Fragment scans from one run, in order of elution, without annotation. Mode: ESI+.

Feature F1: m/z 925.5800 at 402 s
81.071 [4]
85.030 [4]
89.061 [4]
117.093 [8]
133.088 [3]
184.076 [10]
347.101 [7]
405.144 [9]
483.299 [4]
521.320 [8]
645.347 [15]
683.364 [24]
684.377 [9]
925.578 [100]

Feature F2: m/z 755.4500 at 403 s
81.071 [3]
86.097 [10]
95.086 [3]
117.091 [3]
125.000 [6]
156.964 [7]
184.073 [100]
325.211 [8]
453.238 [4]
475.220 [8]
599.503 [6]
600.508 [4]
643.452 [3]
755.458 [25]

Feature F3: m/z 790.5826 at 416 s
80.056 [6]
86.098 [5]
87.045 [4]
89.061 [3]
95.087 [5]
102.069 [3]
117.093 [8]
124.082 [6]
146.096 [3]
184.073 [23]
190.122 [3]
198.977 [7]
236.153 [7]
790.579 [100]

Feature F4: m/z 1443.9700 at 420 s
81.071 [12]
86.098 [9]
93.071 [3]
95.087 [10]
125.001 [4]
134.982 [51]
184.073 [100]
599.517 [7]
600.508 [4]
621.486 [48]
622.488 [22]
733.477 [52]
734.481 [23]
758.582 [7]

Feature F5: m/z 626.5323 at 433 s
81.071 [29]
95.087 [41]
109.102 [22]
135.119 [14]
261.226 [14]
262.257 [24]
279.236 [15]
313.273 [100]
314.276 [20]
353.268 [29]
591.511 [20]
592.512 [14]
608.564 [27]
609.578 [16]

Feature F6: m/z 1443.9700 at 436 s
81.071 [11]
86.098 [11]
95.086 [14]
109.103 [4]
134.984 [54]
184.073 [100]
453.245 [3]
599.515 [8]
600.518 [3]
621.485 [58]
622.490 [25]
732.480 [4]
733.477 [42]
734.478 [22]

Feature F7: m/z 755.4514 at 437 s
81.070 [3]
86.097 [10]
95.086 [4]
125.000 [5]
156.964 [11]
184.073 [100]
196.995 [3]
325.212 [11]
453.238 [5]
475.219 [11]
476.224 [3]
599.504 [4]
600.508 [3]
755.459 [32]

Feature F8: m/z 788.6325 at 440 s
81.071 [11]
89.061 [12]
95.087 [12]
184.073 [66]
185.077 [14]
262.253 [59]
263.261 [16]
280.263 [51]
298.279 [16]
590.553 [22]
608.561 [100]
609.564 [55]
626.570 [32]
627.575 [13]

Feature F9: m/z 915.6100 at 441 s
85.030 [3]
89.061 [4]
91.040 [2]
97.030 [3]
117.092 [8]
347.099 [3]
405.144 [10]
497.320 [9]
498.319 [3]
659.361 [33]
660.361 [14]
753.563 [3]
869.704 [3]
915.600 [100]

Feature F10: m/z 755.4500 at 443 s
81.071 [2]
86.097 [8]
125.000 [4]
156.964 [7]
184.073 [100]
185.077 [3]
196.995 [2]
325.211 [8]
453.237 [4]
475.220 [7]
476.223 [2]
599.503 [3]
600.508 [2]
755.458 [24]

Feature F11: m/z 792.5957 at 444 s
184.073 [1]
185.042 [1]
376.318 [1]
482.309 [3]
483.312 [1]
612.535 [1]
792.596 [100]

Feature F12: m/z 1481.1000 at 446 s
121.101 [4]
184.076 [8]
245.230 [5]
250.253 [7]
262.253 [100]
263.257 [16]
280.263 [9]
572.539 [19]
573.541 [7]
590.551 [15]
591.554 [6]
752.602 [9]
792.592 [7]
793.598 [8]

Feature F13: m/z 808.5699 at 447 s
81.071 [5]
86.098 [25]
87.045 [4]
102.069 [6]
117.092 [4]
125.001 [4]
146.984 [44]
184.074 [100]
411.896 [4]
624.508 [4]
625.527 [11]
626.532 [4]
750.512 [4]
808.572 [78]

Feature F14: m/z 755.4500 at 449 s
81.071 [3]
86.097 [9]
95.086 [2]
125.000 [5]
156.964 [8]
184.073 [100]
196.995 [2]
325.211 [7]
326.216 [2]
453.237 [4]
475.219 [8]
599.503 [5]
600.506 [4]
755.459 [26]

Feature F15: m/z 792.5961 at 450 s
184.073 [1]
185.045 [1]
203.053 [1]
376.318 [1]
482.309 [3]
483.310 [1]
612.545 [1]
630.544 [1]
792.595 [100]

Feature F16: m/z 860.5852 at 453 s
87.045 [2]
89.061 [2]
104.994 [2]
151.100 [8]
184.075 [2]
792.596 [100]
793.599 [69]
794.602 [14]
814.585 [2]
860.589 [2]

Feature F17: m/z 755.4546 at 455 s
86.097 [11]
124.938 [3]
125.000 [5]
156.964 [13]
184.073 [100]
196.995 [3]
325.211 [14]
326.215 [3]
453.239 [6]
475.220 [12]
476.223 [3]
599.505 [4]
600.506 [3]
755.460 [43]

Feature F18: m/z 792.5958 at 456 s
85.077 [1]
86.097 [1]
146.982 [1]
184.073 [3]
185.042 [1]
198.977 [1]
376.318 [1]
482.310 [3]
483.313 [1]
612.545 [1]
630.555 [1]
792.596 [100]

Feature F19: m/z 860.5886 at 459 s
87.045 [3]
89.061 [3]
102.069 [3]
109.077 [3]
117.093 [8]
124.082 [3]
133.088 [3]
146.094 [3]
151.100 [7]
184.076 [7]
792.596 [100]
793.600 [64]
794.604 [12]
860.582 [3]

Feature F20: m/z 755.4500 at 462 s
86.097 [10]
124.938 [4]
125.000 [5]
156.964 [13]
184.073 [100]
185.077 [3]
196.995 [4]
325.211 [14]
326.215 [3]
453.237 [7]
475.220 [12]
476.223 [3]
599.504 [3]
755.459 [42]

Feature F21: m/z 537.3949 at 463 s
369.206 [1]
537.395 [100]

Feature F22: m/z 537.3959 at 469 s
81.070 [3]
83.087 [1]
85.102 [1]
86.098 [2]
95.087 [2]
97.102 [1]
109.103 [2]
111.118 [1]
123.118 [1]
184.076 [1]
319.198 [1]
338.845 [1]
537.395 [100]

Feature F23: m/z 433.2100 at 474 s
83.050 [6]
111.046 [12]
127.077 [5]
129.057 [5]
155.070 [100]
156.074 [11]
173.081 [18]
217.107 [17]
226.898 [6]
264.877 [8]
282.889 [7]
335.172 [4]
389.181 [8]
433.207 [40]

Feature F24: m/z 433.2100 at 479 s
83.051 [6]
90.978 [6]
111.044 [12]
127.077 [6]
129.056 [5]
155.070 [100]
156.076 [12]
173.081 [23]
217.111 [12]
218.113 [2]
389.188 [8]
433.207 [32]

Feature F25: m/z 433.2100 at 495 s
83.051 [9]
83.087 [2]
90.978 [2]
111.046 [13]
127.077 [5]
129.056 [6]
155.070 [100]
156.074 [9]
173.081 [21]
217.107 [18]
220.937 [2]
345.159 [2]
389.188 [7]
433.207 [36]

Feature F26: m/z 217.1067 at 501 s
83.051 [13]
87.045 [12]
101.061 [6]
111.046 [28]
129.056 [13]
155.070 [72]
156.076 [9]
158.084 [22]
172.955 [5]
173.083 [32]
193.949 [7]
194.944 [100]
212.957 [13]
217.110 [72]

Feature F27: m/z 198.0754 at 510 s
100.076 [31]
123.045 [13]
125.004 [18]
128.951 [90]
130.088 [56]
135.946 [31]
140.071 [100]
141.076 [14]
146.961 [79]
153.958 [20]
158.962 [30]
174.987 [32]
194.944 [39]
198.079 [16]

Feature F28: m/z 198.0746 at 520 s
88.970 [10]
100.077 [19]
125.004 [13]
128.951 [44]
130.086 [100]
135.945 [20]
140.071 [47]
146.961 [36]
153.958 [10]
158.964 [15]
174.986 [12]
179.056 [11]
194.944 [22]
198.075 [13]

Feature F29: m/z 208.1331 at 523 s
107.051 [17]
149.062 [100]
150.064 [12]
151.040 [7]
164.072 [16]
165.044 [8]
174.987 [8]
177.057 [7]
178.052 [7]
180.068 [23]
184.969 [52]
192.105 [18]
203.938 [36]
208.136 [75]

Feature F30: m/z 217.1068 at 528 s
83.050 [4]
86.061 [8]
87.045 [20]
101.061 [13]
111.046 [28]
129.056 [11]
155.070 [67]
157.028 [15]
158.081 [28]
172.098 [5]
173.081 [34]
194.944 [100]
195.946 [15]
217.106 [67]

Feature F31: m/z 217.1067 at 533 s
83.051 [11]
86.061 [7]
87.045 [21]
101.060 [15]
111.046 [20]
155.070 [68]
157.028 [17]
158.081 [32]
172.955 [5]
173.081 [30]
193.951 [9]
194.944 [100]
195.946 [10]
217.106 [67]

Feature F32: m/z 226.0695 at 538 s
86.061 [4]
90.977 [24]
128.952 [4]
155.060 [8]
158.081 [100]
159.087 [9]
163.941 [15]
165.044 [17]
170.081 [22]
180.068 [12]
181.953 [6]
184.972 [8]
203.941 [4]
208.061 [27]

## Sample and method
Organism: Zea mays
Instrument: Q-Exactive
Method: Q-Exactive LC-MS/MS
Health: healthy
Data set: 3D-Maize I
